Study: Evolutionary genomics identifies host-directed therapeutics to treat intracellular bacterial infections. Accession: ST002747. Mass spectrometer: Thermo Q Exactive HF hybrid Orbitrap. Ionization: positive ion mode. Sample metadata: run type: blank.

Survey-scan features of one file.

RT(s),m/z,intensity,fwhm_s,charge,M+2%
184,538.4312,7.9e4,5,-,-
184,730.5668,2.3e5,2,1,-
184,632.2062,9.4e4,4,-,-
184,441.2094,6.6e4,31,-,-
185,494.4051,1.1e5,3,-,-
185,368.3154,7.8e4,2,-,-
185,686.5412,4.0e5,3,1,-
185,271.2266,3.6e5,2,1,-
185,287.2215,2.8e5,2,-,-
185,362.3027,2.7e5,2,-,-
185,266.1725,2.6e5,3,-,-
185,227.2117,1.8e5,3,-,-
185,571.4604,1.6e5,36,-,-
185,221.1750,1.4e5,3,-,-
185,270.2426,1.0e5,3,-,-
185,386.3260,8.8e4,2,-,-
185,740.5515,7.8e4,4,-,-
185,227.1642,7.0e4,3,-,-
186,640.5355,1.1e5,5,-,-
186,325.2012,7.7e4,12,-,-
186,450.3784,9.9e4,4,-,-
186,696.5262,8.5e4,5,-,-
186,733.5173,7.9e4,2,2,-
186,711.5056,1.7e5,2,2,-
186,328.3209,1.3e5,2,-,-
186,412.3778,9.9e4,3,-,-
186,652.4992,7.4e4,4,-,-
186,657.2617,7.3e4,2,-,-
187,524.5037,1.9e5,4,1,-
187,423.3835,1.8e5,3,1,-
187,440.4096,1.2e5,3,-,-
187,430.3894,9.8e4,4,-,-
187,584.5252,6.8e4,7,-,-
187,429.4051,6.7e4,13,-,-
187,510.4879,2.3e5,3,1,-
187,689.4925,2.1e5,2,2,-
187,601.4713,8.1e4,29,-,-
187,519.4033,6.8e4,9,-,-
188,667.4788,2.8e5,2,2,-
188,645.4661,3.2e5,2,2,-
188,608.4729,6.7e4,3,-,-
189,381.4202,2.3e5,2,1,-
189,356.3520,8.3e4,4,-,-
189,541.3712,6.6e4,2,-,-
189,623.4528,4.1e5,2,2,-
189,494.4414,1.1e5,9,-,-
189,337.3574,7.2e4,3,-,-
190,658.5100,2.3e5,36,-,-
190,395.3558,8.5e4,29,-,-
190,475.3762,7.4e4,2,-,-
190,406.3291,3.0e5,40,-,-
190,471.3659,1.5e5,2,-,-
190,1140.8183,1.0e5,1,-,-
190,540.4980,9.4e4,4,-,-
190,449.3833,9.2e4,2,-,-
190,554.5135,8.3e4,7,1,-
190,536.4886,7.4e4,2,-,-
190,385.3506,7.2e4,22,-,-
191,356.3157,1.6e5,3,-,-
191,427.3393,2.2e5,3,1,-
191,405.3570,1.6e5,2,-,-
191,492.4621,1.3e5,3,1,-
191,457.4362,1.2e5,3,-,-
191,450.4154,1.1e5,8,-,-
191,1096.7929,1.0e5,2,1,-
191,443.4204,9.7e4,3,-,-
191,478.4466,9.2e4,21,-,-
191,931.1364,1.5e5,2,-,-
191,301.7943,6.6e4,8,-,-
192,926.1806,1.8e5,2,-,-
192,702.5359,1.3e5,31,-,-
192,1052.7675,1.2e5,2,1,-
192,416.3733,1.1e5,20,-,-
192,688.5201,1.0e5,25,-,-
192,967.2075,8.4e4,2,-,-
192,378.3578,2.9e5,3,1,-
192,1008.7403,1.7e5,2,1,-
192,361.3311,1.4e5,2,-,-
192,383.3128,1.4e5,2,-,-
193,485.4677,1.5e5,22,1,-
193,414.2310,1.0e5,42,-,-
193,654.3325,9.4e4,2,-,-
193,491.3740,3.3e5,2,2,-
193,964.7140,1.6e5,2,1,-
193,407.3333,8.0e4,30,-,-
193,614.4836,3.5e5,39,1,8
193,284.2946,2.4e5,2,1,-
193,596.5085,1.2e5,6,1,-
193,316.2562,1.1e5,36,-,-
193,746.5622,8.8e4,23,-,-
193,385.2923,8.7e4,25,-,-
194,469.3618,2.2e5,2,2,-
194,920.6881,1.7e5,2,1,-
194,632.2066,7.6e4,2,-,-
194,627.2506,1.3e5,2,-,-
194,659.5134,8.5e4,30,-,-
195,876.6619,2.1e5,2,1,-
195,423.2831,8.3e4,5,-,-
195,452.3580,7.1e4,32,-,-
195,447.3470,7.0e4,3,-,-
195,488.3924,1.4e5,2,-,-
195,459.3542,1.0e5,7,-,-
195,377.2296,9.4e4,13,-,-
195,832.6359,2.0e5,2,1,-
195,442.4009,1.9e5,11,1,-
195,493.3498,1.8e5,3,1,-
195,471.4520,1.4e5,39,-,-
195,341.2662,9.9e4,12,-,-
195,473.2647,1.1e5,20,-,-
195,468.4410,1.0e5,4,-,-
195,767.3708,8.9e4,1,-,-
195,629.2661,8.7e4,2,-,-
195,496.3850,8.2e4,11,-,-
195,663.5219,6.9e4,5,-,-
196,404.3497,1.1e5,2,-,-
196,697.2924,1.0e5,1,-,-
196,500.3221,8.4e4,41,-,-
196,402.3572,8.1e4,32,-,-
196,440.4219,8.0e4,2,-,-
196,382.3677,1.4e5,2,-,-
196,781.3869,7.0e4,1,-,-
196,788.6092,2.1e5,2,1,-
196,332.2793,1.2e5,38,-,-
196,412.3780,2.3e5,2,1,-
196,676.2329,9.4e4,2,-,-
196,671.2770,9.4e4,2,1,-
197,558.4069,3.6e5,2,1,-
197,544.3913,3.3e5,2,1,13
197,457.2869,1.8e5,2,1,-
197,744.5824,1.8e5,2,1,-
198,399.3082,1.3e5,33,-,-
198,503.4066,1.2e5,3,-,-
198,632.2065,9.6e4,2,-,-
198,539.4778,9.2e4,6,-,-
198,698.5773,8.0e4,7,-,-
198,700.5566,1.7e5,2,1,-
198,627.2509,1.1e5,2,-,-
198,568.5299,1.1e5,3,1,-
198,498.4515,1.0e5,7,1,-
198,310.3102,7.4e4,4,-,-
198,945.1516,1.9e5,2,1,-
198,981.2228,9.3e4,2,-,-
198,940.1966,2.2e5,2,1,-
199,656.5324,1.5e5,2,1,-
200,342.3366,8.8e4,3,-,-
200,379.3182,8.6e4,2,-,-
200,511.2950,3.7e5,2,1,-
200,506.3398,2.6e5,2,1,-
200,562.4020,1.8e5,3,1,-
200,612.5039,1.5e5,3,1,-
200,534.3715,1.3e5,2,1,-
200,552.4825,1.1e5,6,-,-
200,533.3504,8.4e4,2,-,-
200,520.3551,8.1e4,2,-,-
200,725.3239,1.2e5,2,-,-
200,435.4199,9.0e4,2,-,-
200,475.4121,8.1e4,3,-,-
201,657.2991,2.1e5,3,1,-
201,662.2538,1.6e5,2,-,-
201,568.4769,1.3e5,3,-,-
201,298.3103,1.0e5,2,-,-
201,381.2976,6.7e4,6,-,-
202,524.4518,1.8e5,3,1,-
202,296.2196,1.8e5,141,-,-
202,339.3258,1.5e5,2,-,-
202,577.4461,1.2e5,4,2,-
203,412.3782,1.2e5,2,-,-
203,669.2977,9.5e4,2,-,-
203,301.7889,9.0e4,3,-,-
203,696.3089,2.0e5,3,1,-
203,725.3605,1.4e5,2,1,-
203,439.3190,9.6e4,2,-,-
203,627.2501,8.8e4,2,-,-
203,1006.7187,7.6e4,3,-,-
203,369.3838,7.2e4,25,-,-
203,371.1011,6.5e4,2,-,-
203,660.2377,2.8e5,3,1,-
203,654.5508,1.4e5,4,1,-
203,472.4119,1.1e5,3,-,-
203,739.3762,9.3e4,2,-,-
203,683.3143,7.9e4,2,-,-
204,436.3407,2.0e5,3,1,-
204,501.4624,1.2e5,2,-,-
204,553.4358,1.2e5,2,-,-
204,508.4571,9.7e4,9,-,-
204,515.4781,9.3e4,2,-,-
204,673.2922,8.1e4,2,-,-
204,480.4257,2.0e5,3,1,-
204,513.4172,1.4e5,5,-,-
204,256.2270,1.2e5,2,-,-
204,414.3940,1.8e5,2,-,-
204,313.3211,1.3e5,2,-,-
204,781.3863,8.9e4,2,-,-
204,486.4516,1.3e5,6,-,-
204,795.4025,6.9e4,1,1,-
204,711.3084,9.0e4,2,-,-
204,527.4777,9.0e4,6,1,-
205,491.4069,2.0e5,4,-,-
205,573.3636,6.6e4,20,-,-
205,436.3994,1.7e5,4,1,-
205,770.0486,7.8e4,3,2,-
205,954.2124,1.9e5,2,1,-
205,959.1676,1.4e5,2,1,-
205,995.2388,7.8e4,2,-,-
206,412.4149,7.1e4,7,-,-
206,320.2560,6.7e4,42,-,-
206,395.3882,1.1e5,3,1,-
206,685.2928,9.4e4,2,-,-
206,769.5469,9.1e4,2,-,-
206,747.5338,1.9e5,2,2,-
206,690.2477,9.6e4,2,-,-
206,606.4688,7.1e4,7,2,-
207,725.5209,2.7e5,2,2,-
207,378.2989,1.3e5,3,-,-
207,392.3737,9.0e4,3,-,-
208,703.5080,3.6e5,2,2,-
209,370.3316,8.0e4,2,-,-
209,393.2978,2.0e5,19,-,-
209,515.4785,7.6e4,2,-,-
210,1256.9025,9.7e4,2,1,-
210,256.2270,9.4e4,2,-,-
210,472.4121,8.1e4,3,-,-
210,1212.8748,1.3e5,3,-,-
210,329.1569,1.2e5,20,-,-
210,315.1777,8.1e4,20,-,-
211,534.4517,1.4e5,2,-,-
211,522.4363,1.2e5,4,1,-
211,610.1833,7.7e4,1,-,-
211,249.1848,7.0e4,6,-,-
211,368.3005,6.8e4,5,-,-
211,279.1588,3.6e5,2,-,-
211,600.3873,1.4e5,3,-,-
211,435.3949,1.2e5,23,-,-
211,261.1480,1.1e5,2,-,-
211,760.2217,1.0e5,3,-,-
211,304.2997,9.7e4,4,-,-
211,305.1569,9.4e4,7,-,-
211,526.4823,9.2e4,4,-,-
212,301.7917,2.5e5,2,-,-
212,1168.8500,1.8e5,2,1,-
212,263.2690,1.3e5,4,-,-
212,556.3854,1.2e5,51,-,-
212,330.0084,1.1e5,5,-,-
212,443.3593,9.4e4,8,-,-
212,531.4396,9.0e4,3,-,-
212,906.5715,8.8e4,5,-,-
212,743.3341,7.5e4,2,-,-
212,838.5973,6.8e4,2,-,-
212,1124.8235,2.6e5,3,1,-
212,285.1307,2.0e5,18,-,-
212,420.3683,1.5e5,24,-,-
213,232.0920,2.1e5,98,-,-
213,226.9514,1.6e5,185,-,-
213,388.3420,8.1e4,5,-,-
213,712.5936,7.8e4,4,-,-
213,552.5349,2.0e5,2,1,-
213,566.5507,2.0e5,2,-,-
213,472.4359,1.5e5,2,-,-
213,465.4307,1.1e5,3,-,-
213,665.0113,8.6e4,3,-,-
213,1080.7975,2.5e5,2,1,24
213,968.2273,2.1e5,2,-,-
213,973.1833,1.6e5,2,-,-
213,458.4203,1.5e5,4,-,-
213,483.3641,8.6e4,2,-,-
214,440.4096,1.1e5,3,1,-
214,725.3242,1.3e5,2,1,-
214,795.4024,1.1e5,2,1,-
214,664.5096,8.7e4,4,-,-
214,1036.7715,3.1e5,2,1,-
214,809.4179,1.1e5,2,1,-
214,392.3123,7.5e4,2,-,-
214,370.3314,1.3e5,2,-,-
214,867.6193,8.5e4,3,2,-
214,457.4365,7.1e4,3,-,-
214,392.3733,6.8e4,10,-,-
215,414.2309,7.8e4,10,-,-
215,992.7455,2.9e5,3,1,22
215,655.2824,1.7e5,2,1,-
215,746.2502,7.9e4,2,1,-
216,699.3083,1.6e5,2,1,-
216,948.7194,3.6e5,3,1,20
216,704.2634,1.1e5,2,1,-
216,582.5469,7.3e4,3,-,-
217,384.3833,8.4e4,3,-,-
217,634.2225,9.2e4,2,-,-
217,356.3521,1.4e5,2,-,-
218,904.6933,3.7e5,3,1,16
218,461.3633,1.5e5,3,2,-
218,662.2531,1.1e5,2,-,-
218,657.2986,1.1e5,2,1,-
218,312.3259,2.7e5,2,1,-
218,693.5308,7.9e4,5,2,-
219,860.6670,3.8e5,3,1,15
219,471.4521,1.4e5,3,1,-
219,485.4678,1.3e5,3,1,-
219,753.3555,1.1e5,3,1,-
220,384.3471,2.4e5,3,1,-
220,746.2500,8.4e4,4,-,-
220,386.3991,8.4e4,3,-,-
220,542.4212,1.8e5,3,1,-
220,660.2377,1.5e5,2,1,-
220,583.4470,7.8e4,2,-,-
220,655.2825,2.1e5,2,1,-
220,696.3089,6.8e4,2,-,-
220,816.6407,3.5e5,2,1,11
221,950.6352,8.3e4,2,1,-
221,685.3301,4.0e5,2,1,-
221,690.2853,3.4e5,2,1,-
221,772.6147,3.1e5,3,1,14
221,982.2432,1.6e5,2,1,-
221,650.2922,7.9e4,2,-,-
222,987.1997,1.1e5,2,1,-
222,722.5525,6.9e4,5,2,-
222,531.3606,8.5e4,3,-,-
222,632.4804,1.4e5,2,1,-
222,589.4127,7.0e4,2,-,-
223,618.4646,1.6e5,2,1,-
223,728.5881,3.0e5,2,1,-
223,724.3402,3.3e5,3,1,-
223,753.3917,2.9e5,3,1,-
223,767.4071,2.1e5,3,1,-
223,711.3463,1.2e5,5,1,-
223,697.3293,1.2e5,2,-,-
223,662.2533,8.7e4,2,-,-
223,739.3761,7.4e4,5,1,-
223,710.3242,7.0e4,4,-,-
224,440.4098,2.0e5,2,1,-
224,701.3238,1.3e5,2,1,-
224,312.3259,1.2e5,3,-,-
224,809.4181,9.7e4,2,1,-
224,706.2804,9.6e4,2,-,-
224,739.3402,1.2e5,2,1,-
224,301.7933,8.2e4,6,-,-
225,684.5632,2.6e5,3,1,-
225,576.4178,2.1e5,4,1,-
225,823.4339,9.0e4,2,1,-
225,489.3132,8.2e4,2,-,-
225,540.4986,6.8e4,9,-,-
225,560.4228,4.0e5,2,1,9
225,476.3279,1.6e5,3,1,-
225,590.4335,1.6e5,3,1,-
225,459.3025,1.1e5,2,1,-
225,481.2840,1.0e5,4,-,-
225,427.2818,8.0e4,8,-,-
225,546.4071,3.7e5,2,1,-
226,751.5679,7.0e4,5,2,-
226,640.5356,2.7e5,3,1,-
226,655.2822,2.4e5,2,1,-
226,660.2376,1.7e5,3,1,-
226,573.3638,8.3e4,24,-,-
227,545.4543,8.8e4,6,1,-
227,459.3541,1.5e5,3,1,-
227,697.6580,1.4e5,2,1,-
227,682.5245,7.7e4,7,1,-
227,377.2296,1.9e5,3,1,-
227,423.2830,1.8e5,2,1,-
227,334.1987,1.3e5,2,-,-
227,243.9416,1.1e5,99,-,-
227,396.3950,9.3e4,3,-,-
227,320.2560,8.0e4,11,-,-
227,351.2562,7.3e4,8,-,-
227,517.4593,7.2e4,3,-,-
228,713.3241,1.6e5,2,1,-
228,718.2795,1.1e5,2,1,-
228,597.5137,7.9e4,4,-,-
228,758.5557,8.5e4,2,-,-
229,596.5091,2.0e5,3,-,-
229,471.1054,1.3e5,2,1,57
230,552.4833,1.9e5,3,1,-
230,536.4522,9.4e4,18,-,-
231,261.1308,1.5e5,118,-,-
231,361.2348,6.8e4,8,-,-
231,305.1787,6.7e4,8,-,-
231,754.6425,3.4e5,3,1,-
231,992.7401,2.0e5,5,1,25
231,440.4099,8.2e4,3,-,-
232,996.2593,1.8e5,2,1,22
232,572.3617,1.4e5,62,-,-
232,1001.2146,1.4e5,2,1,-
232,367.3569,1.3e5,3,-,-
232,776.6239,6.6e4,2,-,-
232,662.2533,6.6e4,2,-,-
232,697.3292,1.1e5,3,1,-
233,301.7890,7.0e4,4,-,-
233,508.4576,1.9e5,3,1,-
233,1006.6604,8.1e4,2,1,-
234,533.4544,1.2e5,4,-,-
234,442.4255,1.6e5,3,1,-
234,528.4983,1.0e5,4,-,-
235,771.3663,7.0e4,5,-,-
235,420.3188,2.6e5,16,-,-
235,406.3893,1.3e5,10,-,-
235,464.4313,1.2e5,4,1,-
235,534.4526,1.7e5,5,1,-
235,477.3692,1.3e5,11,-,-
235,575.4791,7.7e4,4,-,-
236,443.3041,7.9e4,9,-,-
236,837.4499,1.2e5,2,1,-
236,400.4150,6.7e4,2,-,-
